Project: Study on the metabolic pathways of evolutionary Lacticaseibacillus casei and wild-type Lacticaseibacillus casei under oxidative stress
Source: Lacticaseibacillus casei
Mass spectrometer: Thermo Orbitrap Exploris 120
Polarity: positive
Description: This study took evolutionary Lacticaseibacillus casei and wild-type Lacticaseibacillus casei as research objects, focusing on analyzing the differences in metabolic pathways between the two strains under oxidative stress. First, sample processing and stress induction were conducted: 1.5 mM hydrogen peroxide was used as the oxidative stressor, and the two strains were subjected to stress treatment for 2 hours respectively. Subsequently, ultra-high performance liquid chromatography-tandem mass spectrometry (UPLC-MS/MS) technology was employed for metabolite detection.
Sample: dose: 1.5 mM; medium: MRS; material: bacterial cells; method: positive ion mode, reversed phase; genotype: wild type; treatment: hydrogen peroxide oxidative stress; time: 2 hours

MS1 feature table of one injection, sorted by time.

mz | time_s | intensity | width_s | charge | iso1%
100.5099 | 29 | 2.3e6 | 2 | - | -
73.5316 | 29 | 5.6e6 | 1 | - | -
85.0886 | 29 | 2.7e6 | 5 | - | -
93.6019 | 29 | 3.4e6 | 4 | - | -
110.0078 | 29 | 2.6e6 | 2 | - | -
202.6288 | 29 | 5.2e6 | 3 | - | -
71.0291 | 30 | 5.5e6 | 1 | - | -
83.5169 | 30 | 4.2e6 | 1 | - | -
266.6579 | 30 | 3.6e6 | 3 | - | -
91.0270 | 30 | 3.3e6 | 1 | - | -
365.2759 | 30 | 2.4e6 | 3 | - | -
79.0179 | 30 | 9.2e6 | 1 | - | -
97.9912 | 30 | 5.4e6 | 1 | - | -
308.2180 | 30 | 2.8e6 | 3 | 1 | 12
84.9597 | 30 | 1.1e7 | 1 | - | -
98.0134 | 30 | 1.1e7 | 2 | - | -
112.0061 | 30 | 7.6e6 | 1 | - | -
146.1652 | 30 | 5.2e6 | 3 | - | -
272.9416 | 30 | 4.3e6 | 3 | - | -
246.1322 | 30 | 3.2e6 | 3 | 2 | 31
244.9467 | 30 | 2.8e6 | 3 | 1 | 20
255.9379 | 30 | 2.7e6 | 2 | - | -
271.9161 | 30 | 2.5e6 | 2 | - | -
109.5215 | 31 | 8.0e6 | 1 | - | -
185.1032 | 31 | 3.7e6 | 3 | - | -
84.0113 | 31 | 3.3e6 | 2 | - | -
142.5895 | 31 | 3.0e6 | 4 | - | -
138.1076 | 31 | 1.9e6 | 4 | - | -
110.5415 | 31 | 3.4e6 | 3 | - | -
89.5450 | 31 | 2.6e6 | 2 | - | -
158.9723 | 31 | 2.0e6 | 3 | - | -
216.6318 | 31 | 4.4e6 | 3 | 2 | 17
129.0200 | 31 | 4.3e6 | 3 | - | -
124.0411 | 31 | 4.2e6 | 3 | - | -
84.0376 | 31 | 3.8e6 | 3 | - | -
72.0279 | 31 | 2.8e6 | 3 | - | -
95.5455 | 31 | 2.6e6 | 3 | - | -
139.0178 | 31 | 2.1e6 | 3 | - | -
245.1426 | 31 | 2.0e6 | 3 | - | -
246.1445 | 31 | 1.9e6 | 3 | - | -
182.9627 | 31 | 1.8e6 | 2 | - | -
79.0179 | 31 | 1.4e7 | 2 | - | -
71.0291 | 31 | 1.3e7 | 3 | - | -
94.5468 | 31 | 1.2e7 | 3 | - | -
270.9195 | 31 | 1.2e7 | 2 | - | -
97.9913 | 31 | 1.1e7 | 3 | - | -
254.9420 | 31 | 1.1e7 | 2 | - | -
257.9771 | 31 | 9.1e6 | 2 | 1 | 19
295.9686 | 31 | 8.8e6 | 2 | 1 | 16
280.9931 | 31 | 7.9e6 | 2 | 1 | 20
100.0243 | 31 | 6.5e6 | 3 | - | -
102.5527 | 31 | 6.4e6 | 3 | - | -
255.9447 | 31 | 6.1e6 | 3 | 1 | 10
198.9400 | 31 | 5.8e6 | 2 | - | -
272.9525 | 31 | 5.7e6 | 2 | 1 | 20
216.9506 | 31 | 5.2e6 | 2 | - | -
190.9793 | 31 | 5.2e6 | 3 | - | -
214.9176 | 31 | 4.2e6 | 2 | - | -
169.0458 | 31 | 4.2e6 | 3 | - | -
213.6139 | 31 | 3.2e6 | 3 | - | -
70.5143 | 31 | 3.1e6 | 3 | - | -
207.1108 | 31 | 2.6e6 | 3 | - | -
71.5295 | 31 | 2.6e6 | 2 | - | -
209.6240 | 31 | 2.5e6 | 3 | - | -
353.9470 | 31 | 2.4e6 | 2 | - | -
200.1029 | 31 | 2.3e6 | 3 | - | -
263.9331 | 31 | 2.2e6 | 3 | - | -
256.9398 | 31 | 2.2e6 | 2 | - | -
90.0282 | 31 | 2.2e6 | 3 | - | -
117.9975 | 31 | 2.1e6 | 3 | - | -
91.0141 | 31 | 1.9e6 | 3 | - | -
265.9301 | 31 | 1.9e6 | 2 | - | -
218.9835 | 31 | 1.9e6 | 2 | - | -
127.0028 | 31 | 1.8e6 | 2 | - | -
86.0964 | 32 | 1.4e7 | 3 | 1 | 8
109.5216 | 32 | 1.2e7 | 1 | - | -
91.0275 | 32 | 1.0e7 | 3 | - | -
111.0095 | 32 | 9.4e6 | 3 | - | -
143.9968 | 32 | 9.0e6 | 3 | - | -
103.1230 | 32 | 8.7e6 | 2 | - | -
112.9668 | 32 | 7.1e6 | 3 | - | -
75.0323 | 32 | 6.6e6 | 3 | - | -
77.5003 | 32 | 4.8e6 | 3 | - | -
102.5355 | 32 | 4.7e6 | 3 | - | -
149.9528 | 32 | 4.3e6 | 3 | - | -
92.5223 | 32 | 4.1e6 | 3 | - | -
99.5311 | 32 | 4.0e6 | 3 | - | -
89.5098 | 32 | 4.0e6 | 3 | - | -
182.9024 | 32 | 3.4e6 | 3 | - | -
130.4919 | 32 | 3.0e6 | 3 | - | -
138.0662 | 32 | 2.8e6 | 2 | - | -
124.0864 | 32 | 2.7e6 | 3 | - | -
229.8931 | 32 | 2.5e6 | 2 | - | -
72.0808 | 32 | 2.3e6 | 4 | - | -
311.9461 | 32 | 2.2e6 | 2 | - | -
138.5108 | 32 | 2.2e6 | 3 | - | -
91.5423 | 32 | 2.1e6 | 3 | - | -
111.0391 | 32 | 2.1e6 | 3 | - | -
153.9485 | 32 | 2.1e6 | 3 | - | -
72.0091 | 32 | 2.1e6 | 2 | - | -
